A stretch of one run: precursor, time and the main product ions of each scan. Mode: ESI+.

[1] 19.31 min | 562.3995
553.5110/100.00 | 544.4813/53.61 | 545.3990/35.45 | 418.3545/10.57 |
281.3465/10.02 | 282.3034/9.28 | 504.4836/9.03 | 475.4607/7.42 |
543.6891/7.18 | 530.4152/6.68 | 499.3388/5.56 | 502.4053/5.37 |
516.4709/4.96 | 526.5157/4.66 | 419.3181/4.49 | 554.4310/4.26 |
292.2672/4.10 | 476.3836/3.65 | 509.3022/3.59 | 417.2924/3.52 |
503.3618/3.51 | 517.3154/3.34 | 531.6358/3.23 | 293.2346/3.21 |
449.4530/3.07

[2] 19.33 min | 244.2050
226.1981/100.00 | 227.1557/98.88 | 209.2644/35.91 | 202.1701/9.88 |
214.2292/7.14 | 184.1198/6.36 | 173.1865/5.65 | 198.2454/5.17 |
164.1379/5.09 | 147.8606/3.87 | 191.1986/3.70 | 227.9703/3.43 |
174.1692/3.04

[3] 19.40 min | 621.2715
621.2720/100.00 | 565.2098/91.70 | 509.1478/13.56 | 433.1170/9.34 |
377.0539/5.47

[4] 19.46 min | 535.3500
475.3362/100.00 | 535.3475/43.26 | 517.5523/29.79 | 476.3360/12.41 |
402.4326/12.12 | 403.3997/10.47 | 447.0147/9.34 | 477.4304/8.66 |
499.4584/6.85 | 516.9017/6.76 | 479.3311/6.56 | 438.8960/5.05 |
199.1713/4.94 | 423.4256/4.23 | 376.3311/3.82 | 473.4024/3.73 |
503.2280/3.65 | 417.5141/3.22

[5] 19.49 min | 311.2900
151.1161/100.00 | 275.2749/86.87 | 293.2982/53.17 | 109.1077/49.12 |
165.1581/44.92 | 123.0836/33.28 | 137.1115/25.24 | 191.1773/24.90 |
233.2108/22.14 | 95.0933/21.23 | 179.1747/20.08 | 127.1166/16.43 |
205.1823/16.06 | 149.1494/14.12 | 111.0846/13.71 | 125.1261/13.70 |
249.2307/10.86 | 251.2933/10.75 | 177.1909/9.46 | 219.2098/8.90 |
169.1492/7.35 | 267.3324/6.78 | 163.1979/6.31 | 153.1397/4.91 |
167.0720/4.01 | 139.1749/3.39 | 294.1913/3.20

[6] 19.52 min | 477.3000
102.1275/100.00 | 365.1771/22.29 | 243.1346/20.35 | 364.1738/14.55 |
421.2390/6.65 | 164.0074/6.32 | 434.2319/4.81 | 459.3877/4.79 |
433.2296/4.49 | 314.2744/3.54 | 309.1140/3.53 | 120.9659/3.43 |
123.1166/3.29 | 149.0582/3.22 | 313.2733/3.21

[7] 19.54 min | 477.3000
421.2955/100.00 | 420.3423/32.15 | 459.4539/11.20 | 365.2188/10.20 |
364.2420/6.76

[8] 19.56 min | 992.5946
957.5801/100.00 | 271.0825/95.12 | 385.2356/36.06 | 915.5541/21.61 |
956.5839/21.15 | 571.4628/19.91 | 270.2684/19.29 | 799.6824/18.75 |
457.3404/17.57 | 499.3617/16.27 | 229.1558/15.99 | 343.2502/15.71 |
974.9615/11.83 | 687.4412/10.88 | 727.5194/10.22 | 907.8888/9.25 |
403.3273/8.56 | 685.5201/8.33 | 612.7573/7.70 | 726.7980/6.76 |
383.7375/6.51 | 955.3645/6.33 | 841.6779/6.16 | 975.8230/6.12 |
517.4537/5.92 | 615.5481/5.21 | 289.1354/5.17 | 843.5217/5.01 |
518.4822/4.93 | 520.1932/4.84 | 958.4709/4.72 | 910.5139/4.64 |
963.0344/4.53 | 729.5769/4.48 | 728.4724/4.20 | 934.7529/4.06

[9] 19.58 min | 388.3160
371.2883/100.00 | 370.3884/40.62 | 332.2129/28.30 | 353.3634/10.83 |
352.2652/10.06 | 325.3391/6.47 | 330.3999/6.03 | 351.4038/5.49 |
360.3764/5.25 | 314.3234/4.61 | 262.2576/4.56 | 304.2665/4.20 |
335.3671/3.80 | 315.3195/3.11 | 300.2861/3.00

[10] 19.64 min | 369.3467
351.3706/100.00 | 309.2931/39.26 | 327.2524/28.27 | 323.2869/22.00 |
352.3118/21.84 | 313.2606/19.87 | 247.2625/16.58 | 333.3723/12.81 |
325.2949/11.32 | 197.2419/10.38 | 341.4231/9.91 | 213.2628/9.69 |
354.3801/8.44 | 243.1547/7.81 | 229.1776/6.98 | 295.2746/6.43 |
311.2376/6.26 | 138.1575/5.78 | 195.2481/5.66 | 324.2902/5.43 |
281.2828/5.18 | 191.2338/4.98 | 267.2950/4.98 | 310.2133/4.92 |
149.1589/4.82 | 337.3606/4.57 | 125.0952/4.28 | 328.2417/4.24 |
179.2056/4.07 | 334.3862/4.04 | 353.2252/3.94 | 214.2498/3.78 |
111.1229/3.76 | 211.2288/3.72 | 221.0411/3.54 | 140.1219/3.41

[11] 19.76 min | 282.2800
264.2031/100.00 | 265.2164/82.91 | 252.2173/48.73 | 247.2403/43.29 |
246.2029/16.93 | 212.1238/15.21 | 226.2050/13.83 | 184.1219/12.08 |
263.2614/11.83 | 210.1959/11.60 | 222.2007/9.53 | 225.1490/8.33 |
182.1657/8.31 | 240.2835/8.23 | 97.0576/8.17 | 123.1405/8.09 |
238.2595/7.42 | 198.1675/7.34 | 254.1749/6.46 | 236.2807/6.20 |
165.1806/6.07 | 223.2196/6.07 | 170.1219/5.97 | 135.1461/5.96 |
156.1084/5.96 | 239.1985/5.92 | 109.0485/5.69 | 151.0565/5.53 |
125.0797/5.33 | 142.0742/4.77 | 137.1767/4.73 | 83.0836/4.50 |
208.2122/4.43 | 181.1355/4.06 | 138.1363/4.01 | 114.1230/4.00

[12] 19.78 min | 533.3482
515.4336/100.00 | 477.3765/59.08 | 255.3008/57.91 | 516.4391/38.48 |
524.8765/23.35 | 420.7946/17.63 | 473.4073/13.55 | 520.3046/10.77 |
475.4356/9.39 | 501.3716/8.08 | 448.4919/7.64 | 521.6479/7.59 |
459.4694/7.56 | 443.2002/7.04 | 421.4860/6.45 | 379.3908/6.02 |
514.4861/5.90 | 507.8373/5.82 | 357.2121/5.76 | 489.4980/5.35 |
159.1851/5.20 | 277.1868/4.92 | 517.1378/4.90 | 387.3688/4.82 |
271.2053/4.64 | 497.4922/4.49 | 431.1851/4.42 | 165.0945/4.21 |
125.0706/4.20 | 474.3555/3.96 | 439.3450/3.93 | 418.4500/3.79 |
358.1939/3.78 | 525.7264/3.77 | 194.9456/3.71 | 465.4709/3.59

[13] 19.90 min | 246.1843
135.0425/100.00 | 189.1667/82.86 | 229.0998/80.86 | 161.1257/79.69 |
190.2028/75.29 | 163.2125/60.16 | 149.0801/57.32 | 162.1658/56.01 |
228.1595/52.44 | 204.1913/48.90 | 136.1444/41.21 | 109.0923/35.38 |
187.2122/30.81 | 168.1594/24.66 | 203.2254/23.14 | 170.9855/22.56 |
186.1709/22.51 | 229.7719/20.97 | 188.1021/19.85 | 121.0717/15.84 |
201.0824/14.98 | 211.1674/14.53 | 122.1426/14.48 | 218.1872/14.14 |
154.9277/13.48 | 190.9375/12.54 | 202.1570/12.00 | 147.0858/10.59 |
209.9120/10.57 | 124.1262/10.10 | 111.0761/9.25 | 175.0913/8.22 |
83.1187/8.02 | 123.1421/7.78 | 181.8431/7.66 | 172.1800/7.60

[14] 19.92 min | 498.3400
184.0727/100.00 | 104.1067/53.83 | 185.0763/40.74 | 186.0771/28.51 |
442.2181/27.34 | 105.1100/17.42 | 480.3344/9.43 | 441.2145/4.86 |
167.9791/4.62 | 106.1104/3.49

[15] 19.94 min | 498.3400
479.4179/100.00 | 480.4168/64.11 | 184.0746/35.91 | 185.0373/12.88 |
441.3061/11.19 | 104.0793/9.80 | 442.2721/5.43 | 186.0462/4.84

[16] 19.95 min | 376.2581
358.2928/100.00 | 359.1524/27.76 | 293.1773/25.70 | 302.3324/13.12 |
344.3179/9.37 | 316.2469/7.08 | 341.2965/6.27 | 320.1691/6.26 |
149.1485/5.79 | 250.2048/5.20 | 209.2368/5.11 | 318.2758/4.95 |
330.3861/4.58 | 357.2868/4.26 | 185.1359/3.86 | 200.9274/3.72 |
340.3580/3.70 | 163.2028/3.65 | 274.2953/3.41 | 263.1530/3.35 |
123.1114/3.30 | 236.1290/3.10

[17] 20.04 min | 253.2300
235.2115/100.00 | 196.1625/44.97 | 181.1783/36.62 | 138.1379/30.47 |
180.2052/26.51 | 236.1857/24.58 | 195.0801/13.38 | 139.1015/12.56 |
178.1791/11.05 | 207.1879/8.94 | 155.1497/8.73 | 153.1083/8.51 |
140.0921/7.50 | 154.1232/7.17 | 217.2288/5.55 | 211.0521/5.33 |
141.1045/5.20 | 197.0951/5.06 | 109.1083/4.92 | 137.0565/3.97 |
193.2190/3.89 | 123.0789/3.41

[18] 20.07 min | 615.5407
503.5205/100.00 | 476.5089/36.45 | 502.5840/12.08 | 460.4757/7.40 |
364.3360/4.47 | 504.4248/4.15 | 604.5590/3.34

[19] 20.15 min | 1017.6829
184.0727/100.00 | 496.3386/26.49 | 104.1068/17.29 | 522.3539/7.28 |
478.3275/4.34

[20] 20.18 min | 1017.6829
496.4091/100.00 | 522.3770/94.87 | 625.5352/41.75 | 478.3910/20.25 |
504.3829/12.83 | 679.4543/8.92 | 510.3951/8.53 | 536.3951/6.32 |
523.1304/5.00

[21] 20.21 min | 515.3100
104.1068/100.00 | 478.3276/22.08 | 485.7744/17.00 | 515.3109/13.24 |
313.2726/9.27 | 478.2606/6.23 | 240.0985/3.96 | 449.1965/3.28

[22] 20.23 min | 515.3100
486.0179/100.00 | 478.3869/26.32 | 477.0608/20.56 | 497.3141/18.85 |
498.4616/11.40 | 479.3494/8.22 | 455.1570/6.65 | 506.4879/6.43 |
487.0089/4.51 | 239.8988/4.42 | 457.3824/4.34 | 371.3576/3.88 |
359.1128/3.47

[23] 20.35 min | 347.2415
291.1664/100.00 | 329.2677/28.05 | 235.0625/21.86 | 225.1417/4.74 |
319.2372/3.96 | 330.2335/3.04 | 289.3108/3.00

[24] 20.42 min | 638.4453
621.4673/100.00 | 255.2319/15.78 | 518.3962/11.05 | 622.1364/5.00

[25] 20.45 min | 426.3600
409.3742/100.00 | 367.3149/83.64 | 408.3407/27.88 | 283.1529/18.15 |
265.2392/17.38 | 297.2360/17.27 | 269.1757/13.12 | 311.2018/12.84 |
247.2481/12.29 | 255.2296/8.25 | 325.2964/6.14 | 241.1977/5.87 |
366.3387/4.70 | 227.1372/3.80 | 149.1386/3.76 | 368.3440/3.75 |
157.0781/3.38

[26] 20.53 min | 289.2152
271.2684/100.00 | 233.1886/60.55 | 219.2148/27.00 | 203.2053/19.52 |
187.1617/19.15 | 191.1350/16.67 | 163.1879/14.69 | 243.2867/14.29 |
177.1855/13.44 | 149.0979/11.53 | 229.2185/10.39 | 261.2995/10.11 |
272.2197/7.14 | 135.1357/6.25 | 247.2928/6.21 | 175.1779/6.07 |
231.2192/5.76 | 233.9958/5.41 | 253.2816/5.40 | 167.1892/4.93 |
245.2303/4.42 | 151.1030/4.36 | 270.2757/4.21 | 123.0765/3.86 |
165.2037/3.69 | 83.1183/3.45 | 227.1888/3.43 | 121.0891/3.18 |
159.1308/3.17

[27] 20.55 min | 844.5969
827.6553/100.00 | 281.2358/36.82 | 659.6743/19.92 | 413.3789/3.23

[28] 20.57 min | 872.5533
255.2443/100.00 | 855.5934/45.56 | 687.7692/20.24 | 515.5524/4.81 |
812.6755/3.85 | 559.3831/3.65

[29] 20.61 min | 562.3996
544.5922/100.00 | 545.4233/35.86 | 543.5854/34.79 | 450.4377/32.50 |
502.5167/27.03 | 504.4489/26.54 | 550.6306/24.87 | 432.6555/21.31 |
503.5562/19.47 | 392.2542/17.82 | 527.4699/17.20 | 489.5660/16.75 |
475.3606/16.39 | 433.4296/15.58 | 554.2060/15.23 | 501.4064/14.49 |
476.3960/13.05 | 499.4564/11.91 | 309.2212/11.75 | 293.2466/11.70 |
419.4703/10.33 | 515.6131/10.20 | 517.3909/10.14 | 431.3958/9.58 |
402.3587/9.39 | 448.2342/8.43 | 490.7579/8.39 | 445.3669/7.97 |
481.4351/7.72 | 518.5559/7.65 | 412.7338/7.23 | 231.1328/6.97 |
391.2774/6.78 | 413.4612/6.76 | 536.0671/6.60 | 222.1833/6.58

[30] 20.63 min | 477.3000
434.2347/100.00 | 102.1274/46.65 | 365.1765/32.51 | 364.1737/26.36 |
433.2307/18.59 | 416.2240/12.72 | 421.2398/7.85 | 307.1048/6.29 |
239.1052/6.27 | 308.1121/4.23 | 314.2762/3.59 | 459.3823/3.58 |
309.1165/3.09 | 415.2211/3.09 | 364.2834/3.08

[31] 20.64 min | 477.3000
421.2818/100.00 | 420.3266/35.28 | 364.2825/10.94 | 365.2398/10.15 |
415.2947/9.51 | 433.2982/6.73 | 459.4188/6.54 | 419.3531/6.02 |
416.2909/5.58 | 422.0098/5.37 | 434.2936/4.20

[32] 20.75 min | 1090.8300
615.6443/100.00 | 616.6792/50.20 | 614.6387/40.87 | 1072.6998/16.35 |
1073.7571/13.83 | 1032.6902/10.66 | 1029.8114/10.09 | 992.8147/8.92 |
1055.7784/7.86 | 1031.7058/7.24 | 519.2220/6.72 | 1024.9756/6.28 |
1053.7545/6.27 | 467.5280/5.21 | 1028.8855/5.16 | 637.5240/4.98 |
821.6597/4.75 | 269.1911/4.68 | 971.8831/4.55 | 1054.6909/4.53 |
617.5653/4.49 | 307.3733/4.45 | 954.7999/4.38 | 1013.8439/4.32 |
1041.8434/4.11 | 986.0742/4.01 | 808.5511/3.86 | 333.3830/3.79 |
465.3572/3.70 | 573.3411/3.37 | 1058.6600/3.36 | 950.6964/3.26 |
791.7308/3.26 | 866.9545/3.23 | 593.3998/3.13 | 1050.7023/3.11

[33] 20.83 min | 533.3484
477.3232/100.00 | 392.3452/55.76 | 255.3105/54.64 | 515.5505/21.48 |
421.3671/20.28 | 475.3705/16.44 | 516.5834/16.21 | 473.4199/11.42 |
391.3389/11.00 | 524.9471/7.48 | 514.8668/6.80 | 457.3555/6.04 |
472.5087/4.60 | 393.1398/4.33 | 478.3426/4.23 | 308.2946/4.17 |
417.3952/3.81 | 156.0142/3.57 | 269.2573/3.47 | 407.2849/3.45 |
378.1955/3.34 | 471.5036/3.29 | 469.4879/3.08 | 403.3629/3.04 |
497.5941/3.01

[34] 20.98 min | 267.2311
267.2289/100.00 | 183.1373/86.38 | 249.2203/83.64 | 137.1320/59.96 |
113.0594/37.28 | 95.0853/34.62 | 123.1165/33.79 | 141.0905/33.15 |
165.1268/32.35 | 179.1425/32.13 | 109.1009/24.73 | 151.1477/23.69 |
221.2256/20.03 | 231.2099/19.18 | 97.1010/12.83 | 193.1579/12.82 |
165.1632/12.55 | 210.1841/11.88 | 151.1112/10.85 | 123.0802/10.03 |
197.1527/9.47 | 111.1166/9.16 | 155.1062/8.53 | 137.0957/8.45 |
161.1319/7.56 | 163.1474/6.47 | 109.0645/6.46 | 211.1689/6.28 |
121.1008/5.47 | 169.1221/5.20 | 107.0853/5.12 | 147.1164/4.73 |
95.0491/4.41 | 127.0751/4.40 | 139.1110/4.31 | 181.1579/4.29

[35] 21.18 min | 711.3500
653.2976/100.00 | 597.2347/27.47 | 255.2308/24.06 | 369.1817/14.59 |
283.2637/8.12 | 103.0383/5.77 | 256.2335/5.56 | 168.1387/4.84 |
133.0848/4.03 | 259.1680/3.96 | 313.1208/3.86 | 281.2439/3.63 |
309.2750/3.61 | 184.0733/3.44 | 104.1073/3.37 | 284.2607/3.21 |
177.1141/3.02

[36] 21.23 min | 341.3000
323.3007/100.00 | 299.3306/34.77 | 281.2811/25.95 | 313.3252/20.88 |
271.2073/19.56 | 219.2230/13.08 | 324.3246/11.37 | 282.3101/7.57 |
183.1530/6.79 | 149.0234/6.66 | 283.3320/6.22 | 151.1766/5.41 |
257.2022/5.29 | 229.0298/5.27 | 225.2692/5.15 | 123.1175/4.89 |
141.1834/4.43 | 177.2089/3.66 | 184.2350/3.66 | 211.2383/3.46 |
247.2930/3.28

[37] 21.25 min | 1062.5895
1045.8140/100.00 | 777.5721/27.12 | 877.7933/26.44 | 977.5355/13.51 |
1000.0702/13.18 | 980.5375/11.06 | 493.5090/8.74 | 593.5259/8.25 |
343.2958/8.04 | 916.5999/7.89 | 528.4254/7.64 | 985.9596/7.47 |
1002.8477/7.09 | 870.7002/6.71 | 640.2556/6.23 | 1004.8939/6.03 |
959.6354/5.96 | 978.6244/5.69 | 1004.0911/5.51 | 837.7573/5.47 |
388.3620/5.08 | 833.4989/5.04 | 1046.7565/4.97 | 869.7826/4.86 |
776.6246/4.60 | 385.2883/4.57 | 919.5598/4.50 | 778.5605/4.48 |
669.8013/4.46 | 894.1859/4.43 | 924.7489/4.26 | 782.9679/4.23 |
938.7004/4.13 | 947.4141/4.12 | 888.5775/3.78 | 835.8922/3.77

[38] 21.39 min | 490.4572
351.3792/100.00 | 378.3801/57.86 | 377.3978/10.13 | 140.1114/5.48 |
239.2456/5.07 | 473.3496/4.47 | 472.3811/4.26 | 266.2360/4.01

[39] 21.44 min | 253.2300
235.2392/100.00 | 196.2029/57.23 | 181.2063/47.36 | 236.2244/36.38 |
138.1614/27.54 | 180.1808/19.89 | 139.1374/12.30 | 195.1308/12.14 |
154.1407/10.41 | 140.1540/9.62 | 141.1859/8.12 | 211.0743/7.79 |
109.1362/5.70 | 95.0759/5.17 | 156.0816/4.96 | 217.2310/4.90 |
154.9971/3.95 | 123.1363/3.92 | 210.2414/3.27

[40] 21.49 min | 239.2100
221.1797/100.00 | 222.1433/33.13 | 182.1606/32.71 | 139.1279/16.28 |
124.1253/16.02 | 167.1925/14.48 | 196.1421/12.30 | 138.1346/11.35 |
166.1332/11.15 | 164.1460/6.70 | 125.1195/6.57 | 140.1328/5.29

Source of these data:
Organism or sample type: Homo sapiens
Instrument: LTQ Orbitrap Velos
Method: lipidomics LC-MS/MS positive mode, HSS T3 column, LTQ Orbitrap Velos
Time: 24 h
Material: primary human airway epithelial cells
Treatment: icMERS-CoV infection
Data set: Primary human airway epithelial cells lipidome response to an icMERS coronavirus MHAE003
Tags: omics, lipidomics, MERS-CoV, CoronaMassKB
